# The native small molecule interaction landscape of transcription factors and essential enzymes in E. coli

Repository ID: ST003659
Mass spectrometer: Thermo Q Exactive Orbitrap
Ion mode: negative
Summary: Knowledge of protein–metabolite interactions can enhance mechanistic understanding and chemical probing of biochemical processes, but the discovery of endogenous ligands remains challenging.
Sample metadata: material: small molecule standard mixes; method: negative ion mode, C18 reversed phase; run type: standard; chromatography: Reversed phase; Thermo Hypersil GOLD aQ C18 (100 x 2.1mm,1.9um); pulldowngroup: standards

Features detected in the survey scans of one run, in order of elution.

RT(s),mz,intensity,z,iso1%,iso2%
117,196.979,9.7e3,-,-,-
117,434.839,9.5e3,-,-,-
118,316.029,4.0e4,-,-,-
118,254.919,1.6e4,-,-,-
118,462.816,1.4e4,-,-,-
118,468.792,1.3e4,-,-,-
118,233.154,1.2e4,-,-,-
119,376.104,1.4e4,-,-,-
119,286.880,1.3e4,-,-,-
120,359.035,6.7e4,-,-,-
120,456.810,1.7e4,-,-,-
120,358.857,1.2e4,-,-,-
120,182.905,1.1e4,-,-,-
121,222.930,5.5e4,-,-,-
121,338.118,2.5e4,-,-,-
121,188.035,2.0e4,-,-,-
121,242.070,1.4e4,-,-,-
121,412.815,1.4e4,-,-,-
121,598.730,1.1e4,-,-,-
121,298.889,1.0e4,-,-,-
122,241.062,3.5e4,-,-,-
122,249.905,1.6e4,-,-,-
122,186.914,1.2e4,-,-,-
122,427.849,1.1e4,-,-,-
124,530.756,1.1e4,-,-,-
124,323.910,1.1e4,-,-,-
124,404.915,9.4e3,-,-,-
125,204.934,1.3e4,-,-,-
125,482.774,1.3e4,-,-,-
126,466.795,2.4e4,-,-,-
126,240.917,1.1e4,-,-,-
126,346.909,1.1e4,-,-,-
126,442.842,1.0e4,-,-,-
127,380.844,2.2e4,-,-,-
127,580.773,1.5e4,-,-,-
127,238.900,1.2e4,-,-,-
127,257.910,1.1e4,-,-,-
127,532.755,1.0e4,-,-,-
128,386.852,1.2e4,-,-,-
128,269.049,1.2e4,-,-,-
128,322.873,1.1e4,-,-,-
128,196.927,9.9e3,-,-,-
128,332.906,9.9e3,-,-,-
129,250.987,2.7e4,-,-,-
129,452.778,1.5e4,-,-,-
130,338.869,1.4e4,-,-,-
130,449.819,1.2e4,-,-,-
130,254.934,1.1e4,-,-,-
131,287.056,8.0e4,-,-,-
131,250.925,6.0e4,-,-,-
131,254.897,2.4e4,-,-,-
131,282.897,1.7e4,-,-,-
131,410.838,1.4e4,-,-,-
131,283.892,1.3e4,-,-,-
132,236.096,6.4e4,-,-,-
132,375.063,3.4e4,-,-,-
132,252.923,3.4e4,-,-,-
132,218.913,3.1e4,-,-,-
132,370.877,1.9e4,-,-,-
132,276.885,1.8e4,-,-,-
132,303.051,1.7e4,-,-,-
132,166.934,1.6e4,-,-,-
132,388.832,1.4e4,-,-,-
132,300.870,1.3e4,-,-,-
132,228.931,1.1e4,-,-,-
134,210.904,3.7e4,-,-,-
134,326.052,2.5e4,-,-,-
134,263.911,1.4e4,-,-,-
134,212.075,1.2e4,-,-,-
135,252.901,1.2e5,-,-,-
135,326.869,6.5e4,-,-,-
135,236.945,3.9e4,-,-,-
135,194.929,2.9e4,-,-,-
135,268.898,1.9e4,-,-,-
135,226.902,1.7e4,-,-,-
135,241.217,1.7e4,-,-,-
135,344.860,1.6e4,-,-,-
135,438.799,1.5e4,-,-,-
135,288.902,1.2e4,-,-,-
135,226.051,1.1e4,-,-,-
136,175.027,9.0e4,-,-,-
136,310.892,4.7e4,-,-,-
136,329.031,3.0e4,-,-,-
136,436.800,2.7e4,-,-,-
136,392.828,1.6e4,-,-,-
136,203.071,1.5e4,-,-,-
136,183.102,1.5e4,-,-,-
136,476.867,1.2e4,-,-,-
137,206.045,3.9e4,-,-,-
137,389.081,1.9e4,-,-,-
137,440.811,1.7e4,-,-,-
137,468.792,1.6e4,-,-,-
137,512.766,1.4e4,-,-,-
137,180.950,1.1e4,-,-,-
137,518.843,1.1e4,-,-,-
138,373.024,3.7e4,-,-,-
138,346.856,2.6e4,-,-,-
138,361.057,1.1e4,-,-,-
139,419.030,2.7e4,-,-,-
139,328.865,2.2e4,-,-,-
139,332.875,1.5e4,-,-,-
139,470.805,1.3e4,-,-,-
140,327.046,5.0e4,-,-,-
140,357.047,2.4e4,-,-,-
140,198.954,2.2e4,-,-,-
140,410.802,2.2e4,-,-,-
140,458.787,1.8e4,-,-,-
140,284.893,1.6e4,-,-,-
140,191.946,1.5e4,-,-,-
140,406.097,1.5e4,-,-,-
140,271.065,1.4e4,-,-,-
140,293.914,1.4e4,-,-,-
140,386.853,1.4e4,-,-,-
140,502.760,1.4e4,-,-,-
140,438.816,1.4e4,-,-,-
140,200.936,1.3e4,-,-,-
141,372.856,4.3e4,-,-,-
141,227.056,4.2e4,-,-,-
141,210.924,2.6e4,-,-,-
141,420.824,2.6e4,-,-,-
141,177.957,1.9e4,-,-,-
141,210.048,1.4e4,-,-,-
141,208.911,1.3e4,-,-,-
142,162.977,5.4e4,-,-,-
142,336.853,2.7e4,-,-,-
142,194.926,2.0e4,-,-,-
142,162.019,1.9e4,-,-,-
142,283.892,1.7e4,-,-,-
142,408.806,1.5e4,-,-,-
142,516.776,1.4e4,-,-,-
142,452.814,1.3e4,-,-,-
143,294.897,1.0e5,-,-,-
143,296.893,3.8e4,-,-,-
143,356.860,3.2e4,-,-,-
143,282.913,2.7e4,-,-,-
143,157.086,2.3e4,-,-,-
143,432.875,1.3e4,-,-,-
143,180.950,1.2e4,-,-,-
143,446.873,1.2e4,-,-,-
145,487.138,4.1e4,-,-,-
145,476.796,2.3e4,-,-,-
145,360.872,2.1e4,-,-,-
145,352.848,1.7e4,-,-,-
145,418.826,1.6e4,-,-,-
145,412.816,1.3e4,-,-,-
145,259.119,1.3e4,-,-,-
146,198.939,2.9e4,-,-,-
146,426.816,2.2e4,-,-,-
146,510.768,1.8e4,-,-,-
146,314.886,1.6e4,-,-,-
146,440.864,1.6e4,-,-,-
146,522.802,1.5e4,-,-,-
146,598.730,1.4e4,-,-,-
146,344.859,1.3e4,-,-,-
147,546.821,1.5e4,-,-,-
147,434.839,1.3e4,-,-,-
149,237.924,1.3e4,-,-,-
150,296.093,4.7e4,-,-,-
150,607.194,2.5e4,-,-,-
150,176.951,1.5e4,-,-,-
150,239.958,1.2e4,-,-,-
151,236.906,1.7e4,-,-,-
151,518.825,1.7e4,-,-,-
151,592.791,1.4e4,-,-,-
152,358.857,1.3e4,-,-,-
153,394.844,4.9e4,-,-,-
153,422.821,2.3e4,-,-,-
153,313.035,2.3e4,-,-,-
153,394.825,2.1e4,-,-,-
153,322.873,1.5e4,-,-,-
154,182.963,1.1e5,-,-,-
154,238.921,6.7e4,-,-,-
154,280.918,6.5e4,-,-,-
154,208.928,6.0e4,-,-,-
154,312.890,4.8e4,-,-,-
154,181.966,3.2e4,-,-,-
154,192.951,2.9e4,-,-,-
154,273.134,2.7e4,-,-,-
154,286.906,2.2e4,-,-,-
154,319.082,1.9e4,-,-,-
154,301.035,1.9e4,-,-,-
154,155.946,1.7e4,-,-,-
154,299.020,1.6e4,-,-,-
154,420.877,1.6e4,-,-,-
155,287.056,1.1e5,1,18,-
155,308.096,6.7e4,-,-,-
155,283.025,3.5e4,-,-,-
155,296.913,2.4e4,-,-,-
155,496.787,2.2e4,-,-,-
156,603.034,1.0e5,-,-,-
156,557.028,9.3e4,-,-,-
156,411.094,8.2e4,-,-,-
156,529.034,8.1e4,-,-,-
156,587.056,7.4e4,-,-,-
156,185.060,7.0e4,-,-,-
156,541.050,6.2e4,-,-,-
156,452.119,6.1e4,-,-,-
156,559.182,4.1e4,-,-,-
156,371.153,1.8e4,-,-,-
156,185.154,1.8e4,-,-,-
